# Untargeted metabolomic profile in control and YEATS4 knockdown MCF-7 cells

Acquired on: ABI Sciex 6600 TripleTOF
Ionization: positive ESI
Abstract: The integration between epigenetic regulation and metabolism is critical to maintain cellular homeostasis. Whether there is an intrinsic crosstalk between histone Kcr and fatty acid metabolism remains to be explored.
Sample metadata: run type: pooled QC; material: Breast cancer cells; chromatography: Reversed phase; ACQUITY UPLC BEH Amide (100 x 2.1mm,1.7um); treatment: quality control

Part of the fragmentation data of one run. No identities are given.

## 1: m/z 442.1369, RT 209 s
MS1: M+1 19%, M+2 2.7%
137.0495;2.4
159.0329;47.8
174.0423;100.0
256.9822;2.4
291.0806;24.2

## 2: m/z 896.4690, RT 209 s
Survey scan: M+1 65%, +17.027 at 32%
159.0275;45.3
161.8293;15.1
173.1720;15.1
174.0423;100.0
251.9069;15.1
256.9664;15.1
291.0830;45.3
332.0078;15.1
360.4159;15.1
442.3764;15.1
549.2070;15.1
608.4564;15.1
609.2955;13.0
609.6043;15.1
610.7430;13.0
612.3939;13.0
612.6478;15.1
613.4794;13.0
614.5555;13.0
616.7628;13.0
619.0125;13.0
620.6745;13.0
621.2664;13.0
621.5116;13.0
636.0623;13.0
636.2430;13.0
640.9771;13.0
646.6934;13.0
689.5270;15.1
746.9456;15.1
760.2750;15.1
804.4464;15.1
815.7544;15.1
834.7859;15.1
836.8824;15.1
852.7518;15.1

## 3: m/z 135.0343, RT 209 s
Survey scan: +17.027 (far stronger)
40.0225;42.8
41.9250;42.8
42.0498;42.8
43.0333;42.8
52.0626;42.8
53.0161;50.0
55.0803;42.8
63.0423;42.8
65.0135;42.8
69.1020;42.8
70.0433;42.8
70.9945;42.8
71.9104;42.8
73.0567;42.8
75.0619;42.8
77.0436;42.8
79.0237;42.8
80.0288;42.8
81.0416;42.8
83.9853;42.8
89.9743;42.8
91.0560;42.8
99.8606;42.8
99.9800;42.8
102.9599;42.8
104.1111;42.8
107.0511;50.0
109.0129;42.8
110.1147;42.8
111.1124;42.8
113.8549;42.8
114.9597;42.8
116.9330;42.8
117.0455;50.0
118.9185;42.8
120.9130;100.0

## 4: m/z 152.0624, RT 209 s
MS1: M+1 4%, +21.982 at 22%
43.0296;5.1
55.0303;6.4
80.0251;3.3
82.0416;5.0
93.0095;2.1
107.0380;4.8
109.0540;3.9
110.0380;49.0
134.0504;3.4
135.0333;100.0
152.0608;13.4

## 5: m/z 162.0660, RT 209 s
42.0370;2.3
43.0176;2.3
44.0506;2.3
44.9826;2.3
53.0171;2.3
55.0313;4.7
56.0515;11.7
60.0785;2.3
65.0135;2.3
66.0385;2.3
67.0462;2.3
70.0680;4.7
73.0098;11.7
75.0314;2.3
80.0276;7.0
81.0454;2.3
82.0416;9.4
84.0394;2.3
85.0318;4.7
86.0521;2.3
90.0436;2.3
93.0082;4.7
94.0438;2.3
98.0335;2.3
101.9769;2.3
103.0398;2.3
106.0704;2.3
107.0395;4.7
109.0598;2.3
110.0395;93.0
116.0623;2.3
117.0486;4.7
134.0780;7.0
135.0333;100.0
136.9969;4.7
152.0625;18.2

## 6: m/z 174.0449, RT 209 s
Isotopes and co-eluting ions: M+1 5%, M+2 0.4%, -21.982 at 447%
43.9536;17.1
46.0045;17.1
47.9170;17.1
51.9188;17.1
56.0515;40.0
59.0514;20.0
71.0715;40.0
74.9353;40.0
85.0214;20.0
91.0546;20.0
95.0742;40.0
103.0555;20.0
106.9072;20.0
108.0889;20.0
110.0999;40.0
114.9130;20.0
127.8288;17.1
128.1214;40.0
130.0679;100.0
130.9654;17.1
132.0613;17.1
132.9041;17.1
133.0807;17.1
134.0748;17.1
136.0625;17.1
138.0946;17.1
139.1602;17.1
140.0536;17.1
141.0165;17.1
141.1534;17.1
143.0683;17.1
145.0943;17.1
146.0609;20.0
156.0658;20.0
157.0734;40.0
157.9854;20.0

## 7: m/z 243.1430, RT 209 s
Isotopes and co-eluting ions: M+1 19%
41.0389;11.7
46.0665;5.0
51.0696;5.0
51.9957;5.0
56.0525;5.0
84.0446;100.0
86.0991;76.7
88.1150;5.8
98.9764;54.6
99.9772;5.8
100.9817;11.7
102.9714;11.7
103.8574;5.8
113.0734;5.8
124.0298;5.8
128.1055;5.8
132.1017;5.8
139.9904;5.8
141.0399;5.8
142.0364;5.8
152.0625;5.8
154.9372;5.8
156.0430;5.8
161.0900;5.0
164.8810;5.0
165.8714;5.0
166.9719;5.0
169.0595;5.8
169.1729;5.0
172.0014;5.0
177.0943;5.0
178.0963;5.0
197.1320;5.8
207.1235;5.8
211.7668;5.8
226.0879;5.8

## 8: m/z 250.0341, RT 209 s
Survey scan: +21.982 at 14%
54.9844;13.6
71.9510;4.5
84.0459;4.5
86.1004;4.5
98.9778;70.4
99.0953;9.0
100.9817;4.5
104.0939;4.5
110.0395;4.5
124.9973;4.5
135.0382;9.0
142.1570;4.5
147.0016;18.1
152.0625;48.7
165.0489;3.9
165.1807;3.9
167.0882;3.9
168.0342;3.9
168.9591;3.9
169.8828;3.9
171.8798;3.9
171.9940;13.6
172.9760;4.5
174.1331;3.9
176.1231;3.9
176.8363;3.9
177.8750;3.9
178.9488;3.9
180.0239;3.9
181.9694;3.9
185.1243;3.9
190.0053;100.0
207.1639;4.5
208.0225;13.6
232.1355;4.5
233.1602;4.5

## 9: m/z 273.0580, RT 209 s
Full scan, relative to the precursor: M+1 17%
47.9277;25.0
55.0532;25.0
56.0536;25.0
57.0364;50.0
85.1031;25.0
98.9750;75.0
104.0738;50.0
107.0715;25.0
109.9894;25.0
122.0857;100.0
130.8882;25.0
135.0399;25.0
136.0625;25.0
138.0566;25.0
144.8642;25.0
145.0232;25.0
152.0625;100.0
154.9127;25.0
184.9503;25.0
190.0111;75.0
190.9208;25.0
196.9545;25.0
198.9337;21.4
203.2383;21.4
206.2365;21.4
208.8787;21.4
210.7556;21.4
210.9495;21.4
211.9959;21.4
212.1944;21.4
212.9382;75.0
213.2069;21.4
214.9630;25.0
218.7960;25.0
224.9588;25.0
255.0999;25.0

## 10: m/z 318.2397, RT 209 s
58.0020;25.0
60.0807;25.0
67.0566;25.0
69.0681;25.0
85.0331;100.0
91.9554;25.0
95.0852;25.0
97.0481;25.0
98.9792;50.0
121.1032;50.0
121.9832;25.0
124.1581;25.0
139.1154;50.0
145.0554;25.0
148.0839;25.0
150.0640;50.0
152.0643;50.0
167.0827;50.0
172.9464;50.0
193.8329;25.0
195.0303;25.0
199.9081;25.0
202.0519;25.0
210.7985;21.4
211.0781;21.4
212.0123;21.4
214.9610;25.0
223.1602;25.0
235.8956;25.0
238.2152;25.0
255.2751;25.0
256.1628;25.0
257.9812;50.0
258.9369;25.0
300.2584;50.0
305.2665;25.0

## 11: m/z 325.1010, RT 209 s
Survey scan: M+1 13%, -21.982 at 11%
174.0441;100.0
198.9793;2.1

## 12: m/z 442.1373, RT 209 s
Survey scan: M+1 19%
159.0329;33.0
174.0460;100.0
291.0806;14.7

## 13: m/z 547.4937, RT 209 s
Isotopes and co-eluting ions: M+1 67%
59.0265;20.0
73.0242;20.0
76.9179;20.0
82.0429;20.0
95.0742;20.0
97.1118;20.0
150.9882;20.0
159.0364;60.0
163.0365;20.0
174.0404;100.0
184.1637;20.0
207.9941;20.0
211.9857;20.0
223.0111;20.0
252.2416;20.0
261.8578;20.0
283.0753;20.0
291.0878;60.0
303.9542;20.0
314.0979;20.0
356.3666;20.0
393.1352;17.1
393.3358;17.1
393.9019;17.1
394.2283;17.1
399.8288;20.0
401.7674;20.0
414.9930;40.0
437.0336;20.0
461.2338;20.0
463.9844;20.0
489.0744;20.0
490.0072;20.0
511.9273;20.0
517.5614;20.0
547.4924;60.0

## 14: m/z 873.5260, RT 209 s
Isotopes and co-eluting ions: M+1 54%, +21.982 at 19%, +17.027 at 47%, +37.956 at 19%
83.9750;20.0
148.1711;20.0
150.8380;20.0
157.8035;20.0
179.8957;20.0
343.3681;20.0
343.8448;20.0
390.3953;20.0
485.2157;20.0
496.9191;20.0
538.5291;40.0
547.4957;100.0
581.5341;17.1
584.5372;20.0
590.0922;17.1
590.3243;17.1
590.7376;17.1
590.9767;17.1
596.0267;17.1
596.3081;17.1
598.6956;17.1
604.1135;17.1
605.5444;17.1
607.7493;17.1
620.1005;20.0
648.2203;20.0
676.9894;20.0
681.8064;20.0
697.7662;20.0
761.3914;20.0
761.8025;20.0
771.4409;20.0
786.4516;20.0
795.8279;20.0
813.3799;20.0
813.9250;20.0

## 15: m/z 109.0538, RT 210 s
41.0416;100.0
43.9611;100.0
47.0301;100.0
49.9172;100.0
50.9191;100.0
52.0048;100.0
52.8964;100.0
53.0171;100.0
55.9831;100.0
56.9101;100.0
58.9909;100.0
59.9141;100.0
64.9320;100.0
67.0428;100.0
73.0026;100.0
77.0695;100.0
79.0262;100.0
83.1105;100.0
84.0420;100.0
89.9876;100.0
99.0729;100.0
102.0848;100.0
105.0395;100.0
107.0220;100.0
107.1369;100.0

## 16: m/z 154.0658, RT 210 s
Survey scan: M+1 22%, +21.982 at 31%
42.0334;11.4
43.0296;22.8
44.0338;11.4
45.9721;9.8
49.0364;9.8
53.9318;9.8
55.0282;11.4
56.0230;9.8
61.0201;9.8
67.0554;11.4
69.0483;9.8
70.0421;11.4
70.9471;9.8
71.9462;11.4
74.0039;9.8
75.0229;11.4
75.9570;9.8
79.8730;9.8
80.0515;9.8
81.0479;11.4
82.0670;11.4
82.8736;9.8
83.9389;9.8
89.8983;11.4
95.0263;11.4
108.8940;9.8
109.0392;11.4
110.0394;11.4
111.0427;11.4
112.0431;34.2
114.1489;9.8
115.9942;9.8
119.0396;11.4
133.8909;11.4
137.0412;100.0
149.8730;11.4

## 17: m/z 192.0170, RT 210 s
40.9642;100.0
41.9496;9.1
50.8990;9.1
58.9963;10.7
82.0734;9.1
86.8767;9.1
90.0063;10.7
98.9205;10.7
114.0454;10.7
119.0365;10.7
128.1436;9.1
129.0616;9.1
130.0662;9.1
131.0699;9.1
133.0223;10.7
134.1691;9.1
139.9621;9.1
140.9130;9.1
141.8438;9.1
142.1620;9.1
143.1053;9.1
145.1078;9.1
147.0322;9.1
148.0223;9.1
148.9419;9.1
149.1186;9.1
149.8523;9.1
149.9848;9.1
153.9748;9.1
157.9359;9.1
159.1108;9.1
162.0278;9.1
162.1548;9.1
163.0455;9.1
164.2050;9.1
166.9773;9.1

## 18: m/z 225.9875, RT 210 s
45.0326;16.0
61.0266;16.0
70.0633;16.0
74.0958;32.1
75.0606;16.0
75.9251;16.0
77.0424;48.1
79.0549;16.0
82.0670;16.0
84.0046;32.1
89.0608;16.0
90.0583;16.0
97.0868;32.1
102.0110;80.2
102.9727;100.0
107.0496;48.1
108.1240;16.0
108.9630;16.0
110.0542;16.0
111.0087;32.1
112.0104;32.1
120.0568;32.1
120.9779;16.0
124.0188;16.0
125.0319;16.0
134.1008;16.0
135.0300;16.0
152.0729;16.0
153.0815;16.0
157.9111;13.7
163.0150;13.7
171.9958;16.0
180.0860;16.0
183.1904;16.0
190.0149;16.0
209.1591;16.0

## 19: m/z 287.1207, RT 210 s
135.0349;2.7
136.0641;100.0
152.0590;48.3

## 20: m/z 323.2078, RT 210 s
41.0200;3.4
46.9251;2.9
49.0256;2.9
54.0660;2.9
59.0676;2.9
61.9900;2.9
73.0795;3.4
91.0788;3.4
98.9792;29.2
104.9948;6.7
135.0267;3.4
136.0674;10.1
151.0590;3.4
152.0590;6.7
157.8847;3.4
172.0972;6.7
177.0344;3.4
194.0286;3.4
200.0114;3.4
205.0917;3.4
218.7731;2.9
219.9429;2.9
221.7410;2.9
222.1116;3.4
223.2588;2.9
224.2026;2.9
224.9840;3.4
226.0540;2.9
231.0703;3.4
240.2454;3.4
240.7554;2.9
240.9953;100.0
241.2725;3.4
259.0137;6.7
306.2002;3.4
312.8015;3.4

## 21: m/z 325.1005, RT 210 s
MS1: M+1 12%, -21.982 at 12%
174.0441;100.0

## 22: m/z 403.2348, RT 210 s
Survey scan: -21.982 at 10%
67.0600;2.9
129.0169;2.9
174.0422;100.0
175.0932;2.9
187.0779;5.9
198.0881;2.9
198.9832;2.9
244.7800;2.5
245.1276;2.5
246.9749;2.5
249.8944;2.5
250.0389;2.5
251.1045;2.5
252.0451;2.5
252.1790;47.3
253.8579;2.5
255.8187;2.5
256.2527;2.5
258.0421;2.5
258.2114;2.5
260.2071;2.5
260.9671;2.5
264.1780;2.5
264.7951;2.5
265.7748;2.9
267.9213;2.5
268.9275;2.5
272.7599;2.5
279.2060;2.5
280.9346;2.9
281.1325;2.5
291.1645;2.9
317.3466;2.9
323.9499;2.9
325.9335;2.9
380.8026;2.9

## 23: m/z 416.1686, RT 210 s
51.9279;4.1
82.0314;12.3
101.0565;4.1
105.9995;4.1
111.0501;8.2
112.0431;12.3
119.0289;4.1
129.0584;12.3
136.0641;100.0
137.0462;4.1
152.0590;4.1
176.0559;8.2
184.0722;4.1
201.0742;4.1
217.0926;34.7
219.0642;4.1
230.0780;8.2
235.0976;8.2
247.1075;8.2
252.1746;8.2
255.1987;4.1
256.9753;8.2
257.9811;12.3
265.1108;52.8
271.7234;3.5
272.8389;3.5
286.1432;4.1
288.9648;4.1
311.2325;4.1
312.9307;4.1
330.8973;4.1
334.9540;4.1
356.8813;4.1
385.0433;4.1
394.4821;4.1
416.1732;4.1

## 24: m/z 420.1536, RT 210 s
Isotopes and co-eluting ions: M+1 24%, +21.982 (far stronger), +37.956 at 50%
71.0881;6.4
72.0857;2.1
74.8976;2.1
76.0575;2.1
85.1030;2.1
119.0427;2.1
135.0300;2.1
136.0674;6.4
137.0511;100.0
146.1186;2.1
152.0607;27.7
171.1472;2.1
177.0755;2.1
184.0779;4.2
217.0615;2.1
234.9899;2.1
247.1008;4.2
249.9455;2.1
261.9783;2.1
265.1268;2.1
269.1235;2.1
275.9117;2.1
346.1314;2.1
392.1771;2.1

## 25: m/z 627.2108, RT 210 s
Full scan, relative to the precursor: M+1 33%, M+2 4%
152.0556;3.7
174.0459;100.0
325.0993;40.7

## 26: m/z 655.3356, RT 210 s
97.8596;6.6
161.2113;6.6
174.0459;100.0
272.9108;6.6
309.7764;6.6
325.0968;19.8
420.2601;5.7
422.4468;5.7
422.7126;5.7
424.9578;5.7
425.9985;5.7
426.1290;6.6
435.7065;5.7
439.4990;5.7
446.6757;5.7
447.9568;5.7
450.8198;5.7
490.8661;5.7
493.1074;5.7
495.7855;5.7
496.2174;5.7
498.0851;5.7
500.2076;5.7
500.4748;5.7
502.3503;5.7
505.1640;5.7
509.1708;5.7
511.8190;5.7
515.5043;5.7
550.9340;6.6
570.7965;6.6
573.9570;6.6
595.0594;6.6
627.4537;6.6
637.3564;6.6
655.3314;26.4

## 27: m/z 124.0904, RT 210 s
40.9912;2.6
42.0361;100.0
43.0315;2.3
44.0114;2.3
44.9977;2.3
46.9270;2.3
51.0284;2.6
51.9836;2.3
53.0396;2.3
54.9907;2.3
56.0515;2.3
57.0300;2.3
62.9675;2.3
64.0280;2.3
66.0499;2.3
67.9005;2.3
68.0534;2.3
68.8965;2.3
69.0471;2.3
70.9460;2.3
73.9906;2.3
75.0192;2.3
77.0276;2.6
78.0349;10.6
78.9088;2.3
79.0437;2.6
79.8705;2.3
80.0527;15.1
81.0567;5.3
81.9398;2.3
82.0670;2.3
83.0042;14.9
83.9647;2.6
101.0099;5.3
107.0555;2.6
111.0116;13.2

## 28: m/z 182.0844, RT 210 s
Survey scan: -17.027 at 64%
42.0352;2.5
43.0333;2.5
54.9865;4.9
56.9663;3.7
71.9545;4.9
83.0003;14.9
86.0351;2.5
97.0550;12.1
98.9778;100.0
99.9800;38.2
101.0127;2.5
111.0057;4.9
112.0654;2.5
113.0465;3.7
123.0503;2.5
137.0560;2.5
141.0449;3.7

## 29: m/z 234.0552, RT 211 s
45.0373;20.0
46.0674;20.0
55.0616;20.0
59.0481;20.0
60.0317;20.0
72.0833;20.0
83.0567;60.0
85.0693;20.0
97.0536;40.0
98.9778;60.0
99.9814;40.0
101.0579;20.0
109.0598;20.0
111.0457;100.0
113.0241;20.0
118.0679;20.0
123.0565;40.0
127.0736;20.0
129.0584;40.0
130.0662;20.0
131.0763;20.0
132.0871;20.0
134.0747;20.0
138.1424;20.0
143.0666;20.0
145.0841;20.0
148.1163;40.0
150.1294;40.0
155.0754;100.0
159.0966;60.0
173.0850;40.0
174.0329;20.0
190.0634;40.0
191.1616;60.0
202.0419;60.0
234.0580;40.0

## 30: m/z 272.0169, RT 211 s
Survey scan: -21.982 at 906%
45.0307;25.0
59.0654;25.0
75.0290;75.0
85.0356;25.0
92.1050;25.0
111.0412;25.0
129.0568;50.0
136.0772;25.0
137.0593;25.0
138.0533;25.0
140.0602;25.0
152.0417;25.0
166.9574;25.0
172.9500;25.0
178.9205;21.4
180.0521;25.0
181.9864;21.4
182.8273;21.4
182.9850;25.0
183.1657;21.4
183.9273;21.4
184.8356;21.4
190.0072;100.0
191.1402;21.4
191.7819;21.4
195.1225;21.4
197.0708;21.4
198.2088;21.4
198.9653;21.4
199.9319;21.4
200.9765;21.4
202.0319;25.0
203.0720;21.4
205.0011;21.4
208.0184;25.0
254.2073;25.0

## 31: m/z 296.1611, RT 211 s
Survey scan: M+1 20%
44.0525;3.3
46.0655;9.8
58.0673;3.3
60.0872;3.3
85.0304;100.0
87.0444;3.3
98.9764;6.6
101.0650;3.3
109.0701;6.6
135.0480;16.4
144.1040;3.3
145.0672;3.3
149.0242;9.8
151.9880;3.3
153.0571;9.8
167.8192;3.3
188.0479;2.8
188.9857;2.8
189.7864;2.8
190.0266;2.8
190.2223;2.8
190.8081;2.8
193.2463;2.8
195.0734;2.8
196.1643;2.8
196.9189;3.3
207.1760;2.8
208.0690;2.8
212.9792;2.8
213.9195;2.8
214.1581;2.8
223.9775;3.3
237.0864;9.8
282.3002;3.3
287.9623;3.3
289.0795;3.3

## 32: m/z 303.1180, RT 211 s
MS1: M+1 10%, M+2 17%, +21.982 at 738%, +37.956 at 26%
135.0333;4.7
152.0607;100.0

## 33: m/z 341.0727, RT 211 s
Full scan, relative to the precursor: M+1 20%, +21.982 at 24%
73.0783;13.1
98.9820;4.4
102.0322;4.4
120.0707;4.4
132.9040;4.4
135.0349;13.1
145.0841;4.4
152.0625;100.0
154.1614;4.4
154.9442;8.7
155.9780;4.4
162.0671;4.4
165.1247;4.4
166.0778;4.4
172.9500;4.4
181.0057;4.4
190.0149;89.4
196.9445;17.5
214.9588;90.0
218.0607;4.4
227.2240;3.7
227.8388;3.7
227.9512;3.7
228.0552;3.7
229.9352;3.7
231.9192;3.7
232.9713;8.7
236.9133;4.4
241.9693;4.4
245.7683;4.4
256.9753;4.4
257.9653;4.4
258.9775;17.5
280.9747;4.4
288.8716;4.4
334.9643;4.4

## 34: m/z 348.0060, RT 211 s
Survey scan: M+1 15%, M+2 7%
61.0288;50.0
98.9862;100.0
128.0545;25.0
136.0625;50.0
138.9099;25.0
152.0573;25.0
162.0278;25.0
164.0591;25.0
190.0169;50.0
214.9568;50.0
217.1112;25.0
221.0175;21.4
221.1429;21.4
227.2706;21.4
230.2145;21.4
230.9165;21.4
239.0358;21.4
240.9888;21.4
244.2021;21.4
244.9714;25.0
245.8234;21.4
246.8645;25.0
247.7928;21.4
250.1656;21.4
251.7440;25.0
253.7952;21.4
255.0438;21.4
256.9663;25.0
258.9617;21.4
260.0144;21.4
264.7883;25.0
269.9656;25.0
274.8272;25.0
287.9909;25.0
288.9099;25.0
341.2748;25.0

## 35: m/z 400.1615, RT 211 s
70.0680;50.0
73.0326;25.0
105.1288;25.0
108.8999;25.0
125.0366;25.0
133.0888;25.0
136.0674;100.0
137.0051;25.0
183.9978;50.0
187.0606;25.0
212.9012;25.0
220.0116;25.0
255.9715;25.0
256.1852;21.4
256.9776;50.0
257.7735;21.4
257.9766;25.0
258.8283;21.4
259.8377;21.4
268.1077;50.0
281.1325;21.4
283.1320;21.4
286.0837;21.4
287.1068;21.4
291.0038;21.4
292.1797;21.4
292.3287;21.4
293.2040;21.4
293.8589;21.4
296.1762;25.0
296.6795;21.4
296.9531;25.0
297.9590;21.4
298.9496;25.0
340.1801;25.0
356.8999;25.0

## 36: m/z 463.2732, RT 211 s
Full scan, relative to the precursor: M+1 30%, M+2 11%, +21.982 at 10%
70.0692;100.0
73.0374;33.3
79.8692;33.3
105.0107;33.3
120.0861;33.3
136.0543;33.3
199.2549;33.3
207.1194;66.7
217.1443;100.0
235.1170;66.7
245.1474;33.3
294.3168;33.3
295.7410;33.3
304.9055;28.6
313.0426;33.3
315.8612;33.3
332.1716;66.7
337.1258;28.6
341.0023;66.7
342.0359;100.0
348.1685;33.3
348.9189;28.6
349.3811;28.6
350.0224;28.6
350.1854;33.3
352.0156;33.3
352.3268;28.6
353.7527;28.6
355.1021;33.3
359.0351;28.6
359.7624;28.6
366.2153;33.3
381.8372;33.3
394.9400;33.3
430.1011;66.7
438.8363;33.3

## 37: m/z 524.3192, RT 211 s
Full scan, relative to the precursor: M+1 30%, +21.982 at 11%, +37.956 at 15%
57.0353;4.2
69.0681;2.1
71.0869;4.2
81.0732;4.2
83.0810;2.1
85.0966;2.1
88.0398;4.2
95.0893;2.1
107.0875;2.1
121.1047;2.1
135.1182;2.1
149.1426;2.1
155.0106;2.1
167.1426;2.1
173.0203;2.1
185.0191;2.1
200.9387;2.1
217.1361;2.1
219.9929;4.2
247.2555;4.2
260.0597;2.1
265.2573;4.2
312.9431;2.1
338.2647;2.1
339.3019;100.0
352.3031;4.2
356.0985;2.1
422.3197;2.1
440.7491;2.1
463.2702;2.1
495.2380;2.1
504.5514;2.1

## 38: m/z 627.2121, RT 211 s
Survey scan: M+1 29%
174.0459;100.0
325.1018;48.9
339.2968;12.0

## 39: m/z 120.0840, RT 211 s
41.9223;42.8
42.0288;42.8
43.0176;50.0
46.0397;42.8
52.0180;50.0
52.9936;42.8
54.0784;42.8
55.9894;42.8
58.0673;50.0
59.0751;42.8
60.9389;42.8
62.9363;42.8
64.0190;42.8
65.0441;100.0
66.0271;42.8
67.0232;42.8
67.9572;42.8
69.0331;42.8
72.0821;42.8
72.9270;42.8
74.0607;50.0
74.9876;42.8
77.0399;50.0
78.0771;42.8
79.0262;42.8
81.8978;42.8
82.0009;42.8
84.0652;42.8
86.0365;42.8
87.0694;42.8
92.0227;42.8
92.1266;42.8
102.0947;100.0
103.0541;100.0
111.0901;50.0
120.0846;50.0

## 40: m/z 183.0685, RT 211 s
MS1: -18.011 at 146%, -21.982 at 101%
40.0083;7.0
54.9855;7.0
56.9674;21.0
69.0086;14.0
71.9533;7.0
80.9707;7.0
82.0123;7.0
83.0042;7.0
84.0020;14.0
86.0404;21.0
90.0583;7.0
98.9876;14.0
100.9760;100.0
110.0748;7.0
112.0119;14.0
113.0450;14.0
119.8398;7.0
123.0332;14.0
124.0767;14.0
124.8905;6.0
125.1372;6.0
125.8535;6.0
126.1138;6.0
128.1548;6.0
129.1271;6.0
129.9973;6.0
132.8214;6.0
135.0382;7.0
135.8298;6.0
136.1789;6.0
137.0906;7.0
138.0731;7.0
146.9147;7.0
147.0289;7.0
152.0677;7.0
170.1962;7.0
